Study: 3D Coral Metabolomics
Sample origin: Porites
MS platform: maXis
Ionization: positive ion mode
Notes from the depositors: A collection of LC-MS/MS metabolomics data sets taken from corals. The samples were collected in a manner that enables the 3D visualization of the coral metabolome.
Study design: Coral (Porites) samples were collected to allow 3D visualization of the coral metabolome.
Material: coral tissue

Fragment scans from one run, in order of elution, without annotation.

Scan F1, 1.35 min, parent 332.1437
|m/z|интенсивность|
|:---|:---|
|77.0394|95|
|95.0756|104|
|105.0346|471|
|106.0349|81|
|110.0727|90|
|112.0861|74|
|119.0888|73|
|128.0276|63|
|137.0570|71|
|149.0598|1000|
|149.1051|63|
|152.0101|68|
|156.1033|87|
|181.0576|87|
|198.1415|60|
|200.9411|47|
|201.1272|51|
|209.1155|60|
|223.0315|87|
|227.0573|63|
|227.9298|62|
|253.9252|88|
|254.0931|84|
|255.9851|43|

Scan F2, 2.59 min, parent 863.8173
|m/z|интенсивность|
|:---|:---|
|135.0330|117|
|152.0569|1000|
|153.0556|143|
|293.1286|74|
|298.1118|93|
|365.1069|95|
|446.1715|104|
|448.1514|102|
|451.2118|108|
|549.1694|102|
|572.2473|97|
|576.2133|879|
|576.2898|91|
|576.3632|136|
|577.2176|225|
|577.3706|104|
|578.2212|97|
|580.8053|93|
|581.3084|108|
|586.1929|78|
|598.2095|78|
|599.1903|76|
|615.1992|97|
|623.4608|130|
|631.2579|87|
|637.1501|104|
|671.8152|149|
|678.2609|87|
|720.1392|80|
|727.0908|78|
|745.9617|95|
|788.2304|80|
|806.1683|93|
|860.4163|87|
|861.1871|93|
|861.4146|119|

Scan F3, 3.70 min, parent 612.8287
|m/z|интенсивность|
|:---|:---|
|81.0674|77|
|83.0645|102|
|129.1024|94|
|131.0643|103|
|136.0725|79|
|148.9794|69|
|149.8979|69|
|169.0973|106|
|171.1222|77|
|185.1277|81|
|189.0403|78|
|189.1442|82|
|195.0344|66|
|201.1250|129|
|212.0991|72|
|245.1135|1000|
|246.1155|154|
|247.1486|66|
|257.1131|67|
|283.1851|70|
|324.1951|95|
|334.1563|71|
|337.1609|67|
|338.1520|75|
|387.2242|74|
|395.2243|209|
|396.2302|78|
|397.2184|117|
|414.2807|67|
|426.2328|69|
|469.2404|115|
|495.3010|74|
|536.3517|70|
|600.3955|68|
|603.3020|76|
|611.3214|67|

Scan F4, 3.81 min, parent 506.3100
|m/z|интенсивность|
|:---|:---|
|98.9978|116|
|99.0433|103|
|99.0848|127|
|104.1036|109|
|109.0989|103|
|111.0824|137|
|119.0477|108|
|129.0532|359|
|130.1054|103|
|133.1035|188|
|136.0582|111|
|141.0449|105|
|151.1121|106|
|153.0940|172|
|171.1140|105|
|177.0862|105|
|179.1130|109|
|183.1124|243|
|193.1197|105|
|197.1152|141|
|203.1622|113|
|241.1472|108|
|249.1459|155|
|255.1355|105|
|290.1750|114|
|292.1711|121|
|302.1419|105|
|335.6544|109|
|354.0774|108|
|359.6954|118|
|379.3232|108|
|383.2708|111|
|432.2748|114|
|444.2001|126|
|474.2151|111|
|506.3088|1000|

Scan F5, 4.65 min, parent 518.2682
|m/z|интенсивность|
|:---|:---|
|93.0573|229|
|127.0358|177|
|128.0406|171|
|138.0670|191|
|140.0360|200|
|141.0462|296|
|157.0401|223|
|158.0719|238|
|168.0759|278|
|175.0292|200|
|176.1118|177|
|202.0635|705|
|221.1273|348|
|237.1636|171|
|239.0785|351|
|253.0872|180|
|262.1772|194|
|304.9470|223|
|317.2123|241|
|324.8110|194|
|333.1034|177|
|348.1297|197|
|361.1605|171|
|386.8252|244|
|387.2163|212|
|387.2554|165|
|401.2043|186|
|404.8270|183|
|415.2037|180|
|415.7994|177|
|445.2324|171|
|446.0633|183|
|447.2850|177|
|474.2807|464|
|482.3370|188|
|518.2691|1000|

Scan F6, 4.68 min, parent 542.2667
|m/z|интенсивность|
|:---|:---|
|97.0651|139|
|120.0824|122|
|127.0325|170|
|128.0414|197|
|129.1029|124|
|135.1139|112|
|137.1037|124|
|139.0495|126|
|140.0757|120|
|143.0440|124|
|158.0718|122|
|168.0697|124|
|177.1127|110|
|181.0390|116|
|185.1112|120|
|199.1392|118|
|202.0631|161|
|207.0884|116|
|213.0784|151|
|215.1261|116|
|217.0928|120|
|240.9837|118|
|265.1042|131|
|269.1002|110|
|288.1267|126|
|309.1891|110|
|338.1246|122|
|382.1675|128|
|389.1833|110|
|434.1765|126|
|436.1970|155|
|440.2291|141|
|497.2519|141|
|498.2791|157|
|499.2798|122|
|542.2642|1000|

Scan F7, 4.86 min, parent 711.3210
|m/z|интенсивность|
|:---|:---|
|164.9200|65|
|168.0569|85|
|168.0981|56|
|178.1009|75|
|201.1218|58|
|204.0729|56|
|214.1214|69|
|215.8408|58|
|219.1568|58|
|256.0905|69|
|258.1879|86|
|263.2110|72|
|279.1467|59|
|294.0654|70|
|308.7560|56|
|324.1373|58|
|330.9548|75|
|350.2502|66|
|368.1140|59|
|373.1541|64|
|395.2208|61|
|400.9480|56|
|438.2196|77|
|485.0706|68|
|488.9555|56|
|492.8445|68|
|513.0836|65|
|514.2820|57|
|522.1832|63|
|536.9495|59|
|548.5270|59|
|550.2768|58|
|559.9081|59|
|561.2448|62|
|567.0334|58|
|711.3201|1000|

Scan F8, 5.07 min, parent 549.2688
|m/z|интенсивность|
|:---|:---|
|127.0345|67|
|144.0088|63|
|146.1085|63|
|157.0516|67|
|159.1211|61|
|172.1249|64|
|175.0977|122|
|182.9623|65|
|190.1544|61|
|197.1110|74|
|198.9181|62|
|199.1537|66|
|201.0410|66|
|201.1279|69|
|214.1597|73|
|219.0484|62|
|228.0566|94|
|228.1017|69|
|235.0257|74|
|238.1597|65|
|241.1911|61|
|267.1056|58|
|274.1461|59|
|275.2004|68|
|279.1673|61|
|293.1395|103|
|300.0308|61|
|337.1088|64|
|342.1362|64|
|358.1218|82|
|359.1306|93|
|390.1676|72|
|411.0141|78|
|472.3179|69|
|546.9929|59|
|549.2654|1000|

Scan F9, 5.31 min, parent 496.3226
|m/z|интенсивность|
|:---|:---|
|107.8937|107|
|110.9776|139|
|141.0608|115|
|145.0671|113|
|161.1304|120|
|175.1103|111|
|184.0739|120|
|193.0871|113|
|199.1446|148|
|202.1264|102|
|203.9733|126|
|219.1742|143|
|231.0889|94|
|233.0057|83|
|236.1630|100|
|243.1856|91|
|251.0792|94|
|251.1107|117|
|260.1141|120|
|273.1456|104|
|293.0705|113|
|307.1300|128|
|323.1570|113|
|325.1362|91|
|325.1613|83|
|326.8051|94|
|331.1353|126|
|357.1737|96|
|369.2625|115|
|376.0007|156|
|382.1273|115|
|392.8725|85|
|396.2327|102|
|439.2866|178|
|479.3236|107|
|496.3228|1000|

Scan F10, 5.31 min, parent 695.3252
|m/z|интенсивность|
|:---|:---|
|104.1126|104|
|130.0645|66|
|151.1096|82|
|159.0905|69|
|171.1009|75|
|184.0739|75|
|199.0661|78|
|200.0489|64|
|203.0516|74|
|206.1196|68|
|229.1650|87|
|232.1750|65|
|244.8749|71|
|251.0792|76|
|267.0592|75|
|274.2769|74|
|296.1516|77|
|297.1239|78|
|301.0878|75|
|317.2062|64|
|334.1445|71|
|335.0730|64|
|337.0968|71|
|338.9766|80|
|347.0967|151|
|357.7186|111|
|455.1363|78|
|496.3111|120|
|501.1087|70|
|521.0022|66|
|525.3307|75|
|533.2735|142|
|534.2667|107|
|560.9005|72|
|680.3795|74|
|695.3229|1000|

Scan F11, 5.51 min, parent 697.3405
|m/z|интенсивность|
|:---|:---|
|83.0444|30|
|86.0308|28|
|105.0693|33|
|117.0672|28|
|146.1058|28|
|152.1207|30|
|161.1332|32|
|163.0592|31|
|178.1355|33|
|186.9957|30|
|193.1593|28|
|201.0486|28|
|203.0548|31|
|241.1978|32|
|278.1758|31|
|280.1122|29|
|293.0527|32|
|337.0977|46|
|338.1015|28|
|352.2584|68|
|358.1465|35|
|377.6606|28|
|391.1885|29|
|391.2408|41|
|401.2347|28|
|405.2185|39|
|469.2332|33|
|474.3195|29|
|484.7274|30|
|496.5365|28|
|507.9052|34|
|531.9451|33|
|535.2894|91|
|536.2897|47|
|680.3390|30|
|697.3391|1000|

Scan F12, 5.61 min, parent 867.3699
|m/z|интенсивность|
|:---|:---|
|120.0890|27|
|123.1162|21|
|135.0862|23|
|161.0953|21|
|189.1521|28|
|246.9888|21|
|289.1095|24|
|301.9304|21|
|305.2451|21|
|361.9159|28|
|363.1081|24|
|377.1136|21|
|384.9346|28|
|403.7191|33|
|415.2030|26|
|437.1960|77|
|438.1628|29|
|438.1978|35|
|438.8705|22|
|439.1954|21|
|442.2962|21|
|449.2338|24|
|453.1671|1000|
|453.2397|48|
|453.8922|22|
|454.1714|341|
|455.1669|114|
|455.9622|27|
|471.1124|21|
|495.1111|23|
|499.8819|31|
|625.8309|26|
|690.3461|24|
|703.8872|28|
|705.2169|23|
|824.9706|22|

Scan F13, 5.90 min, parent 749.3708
|m/z|интенсивность|
|:---|:---|
|82.0708|147|
|123.0852|147|
|135.0838|155|
|139.0470|167|
|164.0403|145|
|204.0131|133|
|213.0956|184|
|242.1143|142|
|243.2105|145|
|285.1379|155|
|307.1161|138|
|312.2354|140|
|330.2172|133|
|349.1958|275|
|359.2196|191|
|361.1633|140|
|381.1975|259|
|383.2177|138|
|387.2231|155|
|388.2385|164|
|389.2266|297|
|390.2213|135|
|391.2511|355|
|403.2356|142|
|419.2695|198|
|437.1797|249|
|438.1957|162|
|444.0659|155|
|450.1186|140|
|515.2918|150|
|544.1495|150|
|546.9075|138|
|648.3126|135|
|747.1888|181|
|747.3747|147|
|749.3716|1000|

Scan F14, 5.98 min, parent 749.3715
|m/z|интенсивность|
|:---|:---|
|95.0857|144|
|105.1062|105|
|112.0844|116|
|140.0667|114|
|186.1273|108|
|186.1517|107|
|190.1627|122|
|210.1381|120|
|241.1077|112|
|250.1549|114|
|257.0431|105|
|269.1335|125|
|283.2455|107|
|294.2416|133|
|335.0256|123|
|349.2007|198|
|349.2719|144|
|371.1877|120|
|377.2327|105|
|381.2118|127|
|383.2181|378|
|389.2332|204|
|391.2506|217|
|405.2473|120|
|405.3394|105|
|419.2229|107|
|419.2784|243|
|422.2289|107|
|435.2763|107|
|464.2481|105|
|569.5843|114|
|596.7532|125|
|617.3032|120|
|627.0515|107|
|641.7415|127|
|749.3743|1000|

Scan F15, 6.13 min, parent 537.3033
|m/z|интенсивность|
|:---|:---|
|60.9172|70|
|81.0691|71|
|95.9676|88|
|101.0656|78|
|104.1078|81|
|105.1081|82|
|107.9642|89|
|123.1185|86|
|128.0617|68|
|156.0640|92|
|157.0963|89|
|172.0908|84|
|184.0708|98|
|242.1658|71|
|257.0714|158|
|261.2155|81|
|270.9658|67|
|274.0372|73|
|282.2089|70|
|295.0482|68|
|309.2769|74|
|318.2770|68|
|337.1107|93|
|338.1068|71|
|359.2022|73|
|363.2145|68|
|373.8844|81|
|387.1065|63|
|396.3404|86|
|455.2879|73|
|457.2369|86|
|477.0642|75|
|505.3059|63|
|511.6622|86|
|523.1608|63|
|537.3030|1000|

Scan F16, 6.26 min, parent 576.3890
|m/z|интенсивность|
|:---|:---|
|104.1082|103|
|116.0840|89|
|119.0865|82|
|129.0373|110|
|130.0373|122|
|131.0845|94|
|142.9393|87|
|166.0834|107|
|181.0844|103|
|184.0685|108|
|202.0643|105|
|208.1394|89|
|254.8416|86|
|275.1831|119|
|293.2101|87|
|317.9963|105|
|323.1607|93|
|337.1066|185|
|338.1061|150|
|357.1662|101|
|389.2680|107|
|393.2982|82|
|397.1751|87|
|412.2422|84|
|419.8495|115|
|430.2178|91|
|478.2189|115|
|489.1616|96|
|490.3450|87|
|493.0603|89|
|515.3008|84|
|517.3063|98|
|519.1663|98|
|535.0988|100|
|573.3582|98|
|576.3907|1000|

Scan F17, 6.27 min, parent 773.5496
|m/z|интенсивность|
|:---|:---|
|167.0686|112|
|215.1259|96|
|233.0300|126|
|262.0735|122|
|313.0670|132|
|315.2020|128|
|338.1134|132|
|351.0241|96|
|351.1843|120|
|363.1842|108|
|387.2427|106|
|388.2643|96|
|389.2661|1000|
|389.3088|156|
|389.3423|90|
|390.2624|392|
|407.2822|232|
|408.2861|206|
|409.2697|134|
|410.1388|144|
|429.0930|94|
|451.3002|98|
|453.2703|94|
|459.0231|90|
|459.2531|88|
|469.2068|106|
|513.2137|92|
|518.3207|90|
|519.2704|90|
|531.1194|88|
|531.2569|92|
|541.2691|92|
|569.1839|90|
|605.2551|94|
|611.1674|124|
|719.4294|96|

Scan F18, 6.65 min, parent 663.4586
|m/z|интенсивность|
|:---|:---|
|81.0672|141|
|91.0735|129|
|104.1096|111|
|138.0737|137|
|149.0955|117|
|175.0762|107|
|179.1369|109|
|210.0884|129|
|230.0989|133|
|261.1283|103|
|283.2078|115|
|284.1553|123|
|287.3139|145|
|309.2274|129|
|312.3710|131|
|315.1915|105|
|317.2071|103|
|325.2187|164|
|326.2136|216|
|333.2441|107|
|335.1301|151|
|338.1756|125|
|341.1468|105|
|341.1982|202|
|343.2241|1000|
|343.2714|151|
|344.2293|265|
|345.2498|206|
|346.2288|117|
|357.1475|121|
|383.2153|143|
|385.2089|141|
|391.2313|152|
|415.0164|154|
|443.2956|109|
|482.3524|115|

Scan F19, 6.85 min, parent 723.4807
|m/z|интенсивность|
|:---|:---|
|123.0457|62|
|130.0807|69|
|191.0406|66|
|193.0828|161|
|202.0054|67|
|210.1407|72|
|247.1140|64|
|254.0873|77|
|262.9694|81|
|297.2410|87|
|301.2196|63|
|314.9098|67|
|331.8490|68|
|340.9051|76|
|341.2098|80|
|369.2351|105|
|370.2379|64|
|372.2517|68|
|373.2352|1000|
|373.2906|175|
|374.2361|204|
|375.2470|197|
|389.3038|72|
|398.2502|63|
|399.2585|64|
|403.2753|77|
|432.1711|68|
|455.2625|72|
|466.2541|63|
|480.3392|67|
|545.3012|77|
|550.8252|67|
|602.2035|62|
|607.0279|62|
|611.3701|68|
|664.4120|67|

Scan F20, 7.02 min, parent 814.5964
|m/z|интенсивность|
|:---|:---|
|123.0767|71|
|142.0237|78|
|155.0104|148|
|221.0741|72|
|267.2646|95|
|294.3162|195|
|307.2632|70|
|312.3254|168|
|313.3280|89|
|349.2750|271|
|369.2072|73|
|371.2566|168|
|372.2550|82|
|373.2199|79|
|385.3019|70|
|391.2153|90|
|392.2855|70|
|393.2276|107|
|397.2236|69|
|423.2843|88|
|429.3205|90|
|433.2885|143|
|445.2699|143|
|447.3058|70|
|448.3232|218|
|449.3148|108|
|451.3030|191|
|463.3358|77|
|465.1476|70|
|466.3281|1000|
|467.3366|253|
|468.3321|156|
|469.3328|77|
|483.3503|77|
|488.3041|200|
|796.3957|78|

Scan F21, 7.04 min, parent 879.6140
|m/z|интенсивность|
|:---|:---|
|165.0169|72|
|166.1296|57|
|241.1349|56|
|251.1518|50|
|272.8239|59|
|286.1897|46|
|294.2903|65|
|333.2550|65|
|334.2029|74|
|371.2578|56|
|380.2917|46|
|381.8245|54|
|385.3948|57|
|393.2403|81|
|396.3042|51|
|405.2662|50|
|415.0490|51|
|433.2920|804|
|434.2953|329|
|435.3018|131|
|451.1753|47|
|451.3017|1000|
|452.3030|401|
|453.3107|151|
|454.3087|59|
|459.0999|49|
|467.2670|53|
|468.2687|53|
|510.2595|54|
|510.2943|55|
|527.2849|55|
|529.1607|60|
|532.3711|51|
|546.3175|48|
|554.0249|51|
|823.3209|49|

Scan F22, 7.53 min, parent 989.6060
|m/z|интенсивность|
|:---|:---|
|175.0236|36|
|205.0480|41|
|210.0827|35|
|226.1657|41|
|226.9676|35|
|227.9300|38|
|267.1991|33|
|316.7853|33|
|319.2597|43|
|355.2185|237|
|356.2270|93|
|356.2878|35|
|356.8734|38|
|357.2388|79|
|358.2399|66|
|359.2550|1000|
|360.2605|126|
|361.2613|50|
|392.1992|51|
|449.9923|38|
|495.2701|35|
|527.3605|39|
|529.3162|39|
|534.1806|35|
|535.2600|54|
|536.3275|35|
|594.2581|36|
|598.7927|37|
|618.6950|37|
|643.4982|43|
|653.3447|161|
|654.3399|130|
|655.3588|109|
|670.4711|41|
|776.2104|38|
|850.9853|39|

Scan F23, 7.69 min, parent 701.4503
|m/z|интенсивность|
|:---|:---|
|150.9925|104|
|164.9634|88|
|185.0572|77|
|191.0240|69|
|213.0088|71|
|213.0408|80|
|241.0733|101|
|264.9522|76|
|273.1131|71|
|281.1844|86|
|286.1563|122|
|287.1828|91|
|287.2334|85|
|291.1649|80|
|293.9905|77|
|305.9784|71|
|321.2093|95|
|337.1055|363|
|337.2298|76|
|338.1003|127|
|339.1218|89|
|353.1693|101|
|353.2403|80|
|369.2477|151|
|370.2377|79|
|371.1618|85|
|373.2107|1000|
|374.2110|104|
|375.2306|79|
|385.2690|233|
|388.2805|98|
|418.2426|91|
|433.1549|71|
|435.2675|79|
|469.2849|88|
|539.3060|79|

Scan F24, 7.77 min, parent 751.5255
|m/z|интенсивность|
|:---|:---|
|97.1061|52|
|150.0119|48|
|161.1026|47|
|191.0127|45|
|206.8136|44|
|227.0602|40|
|233.1908|46|
|243.9332|40|
|323.2499|47|
|325.1039|47|
|327.2280|1000|
|327.2771|61|
|327.3186|48|
|328.2324|222|
|329.1559|39|
|329.2487|41|
|343.1976|124|
|357.1472|43|
|361.1999|77|
|385.2728|187|
|386.2742|70|
|387.2785|48|
|389.2688|55|
|389.3734|52|
|415.1984|47|
|426.3099|49|
|447.0869|41|
|447.2510|47|
|447.2898|100|
|449.3021|41|
|465.2938|67|
|468.2865|47|
|469.3013|44|
|533.2607|54|
|612.3964|42|
|634.1725|43|

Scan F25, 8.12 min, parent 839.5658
|m/z|интенсивность|
|:---|:---|
|71.9550|52|
|107.9748|60|
|167.0488|48|
|179.1431|44|
|184.0532|42|
|209.0822|48|
|222.8872|53|
|239.2474|48|
|281.8525|44|
|283.1589|49|
|337.1052|99|
|337.2274|46|
|337.2713|41|
|338.1047|102|
|339.1466|40|
|339.2198|51|
|365.1427|40|
|377.8512|53|
|399.2447|69|
|462.2934|58|
|463.3198|60|
|492.3258|56|
|516.2650|39|
|519.8167|40|
|525.2836|1000|
|525.3875|52|
|525.5202|39|
|526.2889|465|
|527.2839|132|
|528.2854|79|
|539.3033|46|
|566.3541|48|
|597.2689|40|
|604.4904|49|
|796.1284|40|
|839.5745|40|

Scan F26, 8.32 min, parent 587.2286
|m/z|интенсивность|
|:---|:---|
|108.0922|69|
|109.0658|79|
|133.0883|73|
|147.1192|91|
|163.0973|76|
|168.0415|77|
|213.1163|60|
|251.1205|76|
|256.1510|60|
|263.2498|76|
|270.0894|80|
|284.3166|61|
|327.2442|67|
|429.0565|73|
|445.1396|59|
|451.3263|58|
|481.1977|64|
|482.2099|93|
|483.0134|66|
|483.2151|166|
|484.2177|100|
|495.1865|73|
|511.2130|164|
|511.9093|98|
|512.2126|98|
|513.2108|58|
|515.2294|58|
|525.3954|61|
|527.0872|63|
|527.2063|152|
|528.1191|76|
|528.2055|61|
|543.2356|87|
|544.2405|73|
|545.2640|71|
|587.2275|1000|

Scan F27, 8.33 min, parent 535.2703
|m/z|интенсивность|
|:---|:---|
|86.0973|107|
|97.0671|122|
|105.0694|166|
|111.0846|133|
|123.0523|143|
|184.0688|120|
|200.0661|120|
|221.1094|107|
|223.1091|107|
|227.1056|95|
|235.1045|124|
|264.1634|95|
|299.3421|93|
|309.1859|116|
|328.2915|109|
|352.2473|109|
|393.2387|109|
|407.2900|137|
|413.2855|99|
|419.3452|93|
|433.3412|122|
|434.2407|107|
|434.2742|152|
|435.2599|114|
|448.2528|126|
|453.2959|200|
|454.2981|109|
|455.1011|101|
|463.2841|126|
|477.3115|91|
|481.2980|109|
|497.2709|97|
|506.2356|101|
|506.3027|116|
|507.2717|362|
|535.2709|1000|

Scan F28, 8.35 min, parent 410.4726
|m/z|интенсивность|
|:---|:---|
|91.0528|97|
|93.0669|79|
|109.0991|97|
|119.0891|94|
|121.1015|102|
|124.1153|70|
|127.0760|114|
|143.0893|70|
|155.0813|84|
|163.1837|89|
|164.9151|81|
|172.1180|97|
|174.1309|83|
|176.1513|92|
|177.1358|92|
|189.0894|95|
|190.1679|73|
|195.1121|75|
|198.1336|99|
|205.1394|91|
|207.1144|84|
|211.1505|86|
|212.1627|108|
|213.0032|81|
|215.1147|72|
|219.1688|75|
|224.1646|122|
|229.0782|78|
|232.0635|91|
|252.1771|92|
|270.3150|118|
|292.1089|99|
|319.2673|84|
|336.2780|87|
|353.8761|72|
|410.4721|1000|

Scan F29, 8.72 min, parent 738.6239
|m/z|интенсивность|
|:---|:---|
|97.1004|80|
|133.0860|84|
|144.1006|111|
|147.0155|68|
|156.9218|77|
|161.1282|78|
|177.1684|66|
|178.1673|72|
|195.1703|66|
|196.8652|71|
|205.1592|72|
|242.8452|70|
|246.1056|61|
|265.1400|80|
|267.2774|76|
|293.2492|68|
|296.9702|71|
|307.1878|61|
|308.0091|87|
|310.7223|67|
|314.9802|61|
|337.1030|241|
|338.1082|81|
|341.2413|97|
|365.7924|66|
|377.2722|200|
|378.2765|73|
|436.2968|71|
|497.9595|67|
|576.2874|61|
|586.6893|66|
|603.2232|74|
|643.5443|64|
|733.3979|66|
|736.6096|76|
|738.6230|1000|

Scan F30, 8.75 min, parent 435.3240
|m/z|интенсивность|
|:---|:---|
|87.0555|859|
|130.9869|1000|
|141.0706|690|
|163.0721|986|
|164.9304|817|
|171.1872|648|
|177.0707|352|
|197.9519|578|
|207.0801|972|
|224.1140|605|
|246.9923|831|
|275.0815|634|
|303.1756|972|
|345.1688|408|
|355.3061|423|
|364.1738|507|
|392.8735|732|
|393.1888|465|
|407.3426|718|
|410.7519|817|
|417.1827|563|
